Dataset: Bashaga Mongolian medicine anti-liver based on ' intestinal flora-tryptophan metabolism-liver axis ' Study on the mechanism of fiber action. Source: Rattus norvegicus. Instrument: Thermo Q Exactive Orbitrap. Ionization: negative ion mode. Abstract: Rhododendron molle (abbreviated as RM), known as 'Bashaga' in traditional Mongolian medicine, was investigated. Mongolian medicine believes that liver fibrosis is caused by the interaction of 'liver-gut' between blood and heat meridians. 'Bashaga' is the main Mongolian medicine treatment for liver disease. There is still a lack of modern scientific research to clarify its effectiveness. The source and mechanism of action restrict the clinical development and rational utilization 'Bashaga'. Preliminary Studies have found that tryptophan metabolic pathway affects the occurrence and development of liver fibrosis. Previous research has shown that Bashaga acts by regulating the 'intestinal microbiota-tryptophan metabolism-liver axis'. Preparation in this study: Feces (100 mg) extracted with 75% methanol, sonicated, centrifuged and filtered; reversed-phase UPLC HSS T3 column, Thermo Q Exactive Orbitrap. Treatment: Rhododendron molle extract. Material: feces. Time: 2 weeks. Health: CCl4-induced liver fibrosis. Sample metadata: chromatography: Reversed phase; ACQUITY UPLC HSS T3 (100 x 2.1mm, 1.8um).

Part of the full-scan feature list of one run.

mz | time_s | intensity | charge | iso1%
180.841 | 712 | 3.1e4 | - | -
115.915 | 714 | 3.9e5 | - | -
631.526 | 714 | 2.7e5 | - | -
521.257 | 714 | 2.0e5 | - | -
177.908 | 714 | 1.0e5 | - | -
456.839 | 714 | 7.8e4 | - | -
163.025 | 714 | 3.1e4 | - | -
142.928 | 716 | 4.9e5 | - | -
160.024 | 716 | 3.7e5 | - | -
121.028 | 716 | 3.3e5 | - | -
525.325 | 716 | 2.9e5 | - | -
248.922 | 716 | 2.1e5 | - | -
218.876 | 716 | 2.0e5 | - | -
264.944 | 716 | 1.8e5 | - | -
130.928 | 716 | 1.8e5 | - | -
188.949 | 716 | 1.8e5 | - | -
216.944 | 716 | 1.1e5 | - | -
196.852 | 716 | 1.1e5 | - | -
134.921 | 716 | 1.0e5 | - | -
365.236 | 716 | 1.0e5 | - | -
167.931 | 716 | 8.5e4 | - | -
235.101 | 716 | 8.4e4 | - | -
617.509 | 716 | 8.1e4 | - | -
671.557 | 716 | 8.1e4 | - | -
204.931 | 716 | 8.0e4 | - | -
220.872 | 716 | 4.2e4 | - | -
198.850 | 716 | 3.6e4 | - | -
115.916 | 718 | 4.1e5 | - | -
137.009 | 718 | 3.7e5 | - | -
356.047 | 718 | 2.9e5 | - | -
328.052 | 718 | 2.8e5 | - | -
327.254 | 718 | 2.7e5 | - | -
146.921 | 718 | 2.7e5 | - | -
186.911 | 718 | 9.1e4 | - | -
228.904 | 718 | 9.1e4 | - | -
449.294 | 718 | 8.9e4 | - | -
128.927 | 718 | 8.7e4 | - | -
162.939 | 718 | 8.5e4 | - | -
397.368 | 718 | 8.4e4 | - | -
699.589 | 718 | 8.2e4 | - | -
478.328 | 718 | 6.8e4 | - | -
353.143 | 718 | 6.5e4 | - | -
158.938 | 718 | 4.5e4 | - | -
187.909 | 718 | 2.4e4 | - | -
193.086 | 720 | 1.1e5 | - | -
341.142 | 720 | 6.9e4 | - | -
115.926 | 720 | 5.7e4 | - | -
230.901 | 722 | 1.1e5 | - | -
202.857 | 722 | 1.0e5 | - | -
479.283 | 722 | 8.7e4 | - | -
163.917 | 722 | 7.2e4 | - | -
245.002 | 722 | 5.6e4 | - | -
394.151 | 724 | 1.9e5 | - | -
145.918 | 724 | 4.2e4 | - | -
369.174 | 727 | 2.8e5 | 1 | 20
593.479 | 727 | 1.6e5 | - | -
475.343 | 727 | 7.2e4 | - | -
225.869 | 727 | 5.1e4 | - | -
106.040 | 727 | 4.9e4 | - | -
477.325 | 729 | 2.1e5 | - | -
596.287 | 729 | 8.8e4 | - | -
141.020 | 729 | 7.0e4 | - | -
272.776 | 729 | 2.4e4 | - | -
500.313 | 731 | 1.3e5 | - | -
614.952 | 731 | 1.1e5 | - | -
643.526 | 733 | 3.0e5 | 1 | 33
497.258 | 733 | 2.9e5 | 1 | 24
904.854 | 733 | 2.5e5 | - | -
397.332 | 733 | 2.3e5 | - | -
407.189 | 733 | 2.1e5 | - | -
906.852 | 733 | 2.0e5 | 1 | 23
383.190 | 733 | 1.4e5 | - | -
902.857 | 733 | 1.3e5 | - | -
398.336 | 733 | 1.0e5 | - | -
498.297 | 733 | 9.7e4 | - | -
589.479 | 733 | 8.3e4 | - | -
571.436 | 733 | 6.4e4 | - | -
550.282 | 733 | 6.4e4 | - | -
629.510 | 733 | 6.0e4 | - | -
468.286 | 733 | 5.9e4 | - | -
654.458 | 733 | 5.7e4 | - | -
374.880 | 733 | 5.7e4 | - | -
645.505 | 733 | 5.4e4 | - | -
150.889 | 733 | 2.7e4 | - | -
341.269 | 735 | 1.8e5 | - | -
910.846 | 735 | 8.2e4 | - | -
575.464 | 737 | 3.0e5 | 1 | 41
356.956 | 737 | 4.9e4 | - | -
180.841 | 737 | 4.2e4 | - | -
558.473 | 737 | 4.1e4 | - | -
421.263 | 737 | 2.5e4 | - | -
141.923 | 739 | 5.5e5 | - | -
499.310 | 739 | 3.7e5 | - | -
584.287 | 739 | 6.5e4 | - | -
400.882 | 739 | 4.8e4 | - | -
636.447 | 739 | 4.7e4 | - | -
393.232 | 739 | 2.8e4 | - | -
203.862 | 739 | 2.7e4 | - | -
484.833 | 744 | 8.7e4 | - | -
888.859 | 744 | 8.4e4 | - | -
369.337 | 744 | 8.0e4 | - | -
505.357 | 744 | 4.4e4 | - | -
366.940 | 746 | 2.9e5 | - | -
558.925 | 746 | 1.8e5 | 1 | 10
368.937 | 746 | 1.1e5 | - | -
200.954 | 746 | 8.5e4 | - | -
332.895 | 746 | 6.1e4 | - | -
527.305 | 746 | 5.4e4 | - | -
211.026 | 746 | 4.9e4 | - | -
149.009 | 746 | 4.8e4 | - | -
165.905 | 746 | 4.7e4 | - | -
303.883 | 746 | 4.3e4 | - | -
435.103 | 746 | 4.2e4 | - | -
151.998 | 746 | 4.2e4 | - | -
532.925 | 748 | 5.5e5 | 1 | 10
224.803 | 748 | 1.4e5 | - | -
226.801 | 748 | 1.0e5 | - | -
654.788 | 748 | 4.4e4 | - | -
243.995 | 748 | 4.1e4 | - | -
679.352 | 750 | 1.9e5 | 1 | 39
397.369 | 750 | 1.6e5 | - | -
203.020 | 750 | 9.2e4 | - | -
519.372 | 750 | 9.2e4 | - | -
704.521 | 750 | 7.7e4 | - | -
211.882 | 750 | 5.3e4 | - | -
215.816 | 750 | 3.9e4 | - | -
746.632 | 750 | 3.5e4 | - | -
316.739 | 750 | 2.6e4 | - | -
220.948 | 752 | 2.2e5 | - | -
390.904 | 752 | 4.4e4 | - | -
525.325 | 754 | 1.6e5 | 1 | 32
505.263 | 754 | 1.0e5 | - | -
382.221 | 754 | 1.0e5 | - | -
362.714 | 754 | 7.2e4 | - | -
475.881 | 754 | 4.6e4 | - | -
106.040 | 754 | 4.2e4 | - | -
589.479 | 757 | 2.8e5 | 1 | 28
397.332 | 757 | 1.9e5 | 1 | 22
169.015 | 757 | 1.7e5 | - | -
479.155 | 757 | 1.5e5 | - | -
395.190 | 757 | 1.4e5 | - | -
142.923 | 757 | 1.3e5 | - | -
107.955 | 757 | 1.3e5 | - | -
132.019 | 757 | 1.2e5 | - | -
397.169 | 757 | 9.7e4 | - | -
171.946 | 757 | 9.7e4 | - | -
616.499 | 757 | 8.6e4 | - | -
146.035 | 757 | 8.5e4 | - | -
146.959 | 757 | 8.0e4 | - | -
115.887 | 757 | 7.8e4 | - | -
109.998 | 757 | 7.1e4 | - | -
117.018 | 757 | 5.2e4 | - | -
471.279 | 757 | 5.0e4 | - | -
176.046 | 757 | 4.9e4 | - | -
167.035 | 757 | 2.5e4 | - | -
423.348 | 759 | 3.1e5 | 1 | 29
161.884 | 759 | 1.7e5 | - | -
184.914 | 759 | 1.5e5 | - | -
196.026 | 759 | 9.4e4 | - | -
218.876 | 759 | 8.8e4 | - | -
124.954 | 759 | 7.8e4 | - | -
163.881 | 759 | 7.4e4 | - | -
449.363 | 759 | 7.0e4 | - | -
146.960 | 759 | 6.9e4 | - | -
519.242 | 759 | 5.3e4 | - | -
355.196 | 759 | 3.1e4 | - | -
382.943 | 759 | 2.9e4 | - | -
537.873 | 759 | 2.7e4 | - | -
141.020 | 761 | 1.4e5 | - | -
199.901 | 761 | 1.2e5 | - | -
511.273 | 761 | 1.0e5 | - | -
438.178 | 761 | 1.0e5 | - | -
150.990 | 761 | 9.9e4 | - | -
199.025 | 761 | 7.4e4 | - | -
459.344 | 761 | 6.9e4 | - | -
668.474 | 761 | 3.1e4 | - | -
158.035 | 761 | 3.0e4 | - | -
140.024 | 763 | 9.7e4 | - | -
147.969 | 763 | 2.6e4 | - | -
142.923 | 765 | 1.2e5 | - | -
121.998 | 765 | 1.2e5 | - | -
195.905 | 765 | 6.1e4 | - | -
194.855 | 765 | 3.1e4 | - | -
116.024 | 767 | 1.1e5 | - | -
601.479 | 767 | 7.4e4 | - | -
181.014 | 767 | 6.4e4 | - | -
174.001 | 767 | 5.7e4 | - | -
152.920 | 767 | 5.5e4 | - | -
245.908 | 767 | 2.5e4 | - | -
198.904 | 769 | 8.4e4 | - | -
243.796 | 769 | 3.6e4 | - | -
580.970 | 774 | 2.3e5 | - | -
578.972 | 774 | 2.1e5 | - | -
118.926 | 774 | 1.3e5 | - | -
512.313 | 774 | 1.2e5 | - | -
